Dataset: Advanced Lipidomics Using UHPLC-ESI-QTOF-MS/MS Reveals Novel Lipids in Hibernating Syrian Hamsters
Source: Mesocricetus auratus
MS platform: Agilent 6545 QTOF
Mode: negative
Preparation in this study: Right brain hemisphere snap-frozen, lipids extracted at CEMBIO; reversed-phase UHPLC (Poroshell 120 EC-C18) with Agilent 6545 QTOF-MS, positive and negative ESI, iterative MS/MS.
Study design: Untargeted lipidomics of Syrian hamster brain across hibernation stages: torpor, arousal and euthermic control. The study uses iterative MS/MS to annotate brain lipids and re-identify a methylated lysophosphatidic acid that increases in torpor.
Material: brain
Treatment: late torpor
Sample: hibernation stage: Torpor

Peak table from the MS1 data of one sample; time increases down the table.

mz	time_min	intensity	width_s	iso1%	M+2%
849.640	11.81	5.4e3	2	80	-
1056.570	11.81	3.4e3	2	66	-
928.671	11.81	1.9e3	5	65	-
134.893	11.81	1.3e3	4	-	-
139.022	11.81	1.3e3	38	-	-
110.991	11.81	9.1e2	2	-	-
856.642	11.82	4.6e3	4	-	-
848.637	11.82	4.6e3	2	-	-
875.657	11.82	3.2e3	2	-	-
786.518	11.82	2.9e3	2	-	-
847.665	11.82	2.8e3	3	-	-
813.537	11.82	2.7e3	2	50	-
758.578	11.82	1.9e3	4	-	-
954.687	11.82	1.6e3	3	-	-
309.221	11.82	1.4e3	6	-	-
327.232	11.82	1.1e3	6	-	-
454.397	11.82	1.1e3	12	-	-
1506.122	11.83	1.7e3	3	99	-
722.636	11.83	1.5e3	3	-	-
1484.141	11.83	3.4e3	3	86	-
1604.241	11.83	1.9e3	3	99	84
1579.230	11.83	1.1e3	2	-	-
930.596	11.84	6.0e3	4	67	24
910.676	11.84	5.4e3	3	52	-
1136.836	11.84	3.8e3	3	83	63
898.673	11.84	3.1e3	4	53	-
925.694	11.84	2.7e3	3	62	-
934.664	11.84	2.5e3	3	-	-
1124.835	11.84	2.5e3	3	78	-
916.669	11.84	1.9e3	3	59	-
922.646	11.84	1.2e3	2	-	-
784.585	11.84	1.1e3	3	-	-
682.533	11.84	9.9e2	9	-	-
867.613	11.84	9.2e2	3	-	-
1108.932	11.85	6.9e3	3	65	26
1102.852	11.85	5.0e3	4	76	55
1080.901	11.85	4.8e3	3	65	-
1150.852	11.85	4.7e3	3	69	37
1116.868	11.85	4.5e3	3	66	45
1082.915	11.85	4.0e3	3	65	-
1598.298	11.85	3.9e3	2	105	52
1510.156	11.85	3.5e3	3	99	51
1130.883	11.85	3.3e3	3	70	-
1164.868	11.85	3.2e3	3	69	-
1076.837	11.85	2.7e3	3	73	-
1672.310	11.85	2.5e3	2	96	47
1090.849	11.85	2.5e3	3	64	-
1646.296	11.85	2.4e3	2	107	59
1110.820	11.85	2.3e3	3	62	-
956.703	11.85	2.2e3	4	79	-
1636.230	11.85	2.1e3	3	112	61
1054.885	11.85	2.1e3	3	76	-
930.687	11.85	1.9e3	2	-	-
1103.732	11.85	1.8e3	2	77	-
952.723	11.85	1.7e3	3	64	-
880.573	11.85	1.7e3	4	-	-
964.670	11.85	1.6e3	3	-	-
1144.899	11.85	1.4e3	2	73	-
1532.139	11.85	1.3e3	3	96	65
1024.735	11.85	1.2e3	2	-	-
921.649	11.85	9.6e2	2	-	-
1602.224	11.85	9.4e2	2	-	-
668.517	11.85	8.7e2	5	-	-
640.586	11.86	2.9e3	3	44	-
1662.247	11.86	2.2e3	3	129	59
610.576	11.86	2.0e3	3	-	-
982.657	11.86	2.0e3	3	55	-
1129.746	11.86	2.0e3	2	-	-
806.625	11.86	1.8e3	4	-	-
815.624	11.86	1.5e3	2	-	-
988.666	11.87	7.1e3	5	54	18
962.651	11.87	4.0e3	5	40	-
221.048	11.87	3.2e3	3	-	-
879.620	11.87	3.1e3	2	-	-
904.592	11.87	2.9e3	5	54	-
905.637	11.87	2.6e3	2	-	-
822.601	11.88	7.2e3	4	55	-
1022.672	11.88	5.2e3	5	55	24
408.283	11.88	5.0e3	47	-	-
918.670	11.88	4.5e3	2	53	-
253.075	11.88	3.7e3	3	-	-
179.055	11.88	3.1e3	2	-	-
599.344	11.88	2.7e3	36	-	-
319.230	11.88	2.7e3	386	-	-
1044.654	11.88	2.4e3	5	71	-
470.301	11.88	2.4e3	21	-	-
389.290	11.88	2.3e3	10	-	-
943.644	11.88	1.9e3	6	75	-
852.561	11.88	1.4e3	5	-	-
118.923	11.88	7.1e3	4	-	-
291.199	11.88	7.0e3	393	23	-
211.061	11.88	6.4e3	45	18	-
305.214	11.88	6.4e3	266	20	-
1000.584	11.88	5.4e3	4	64	-
1070.670	11.88	5.3e3	4	59	23
830.672	11.88	2.9e3	3	56	-
812.534	11.88	2.6e3	4	-	-
635.525	11.88	2.1e3	4	50	-
415.306	11.88	2.0e3	4	-	-
915.651	11.88	1.6e3	4	-	-
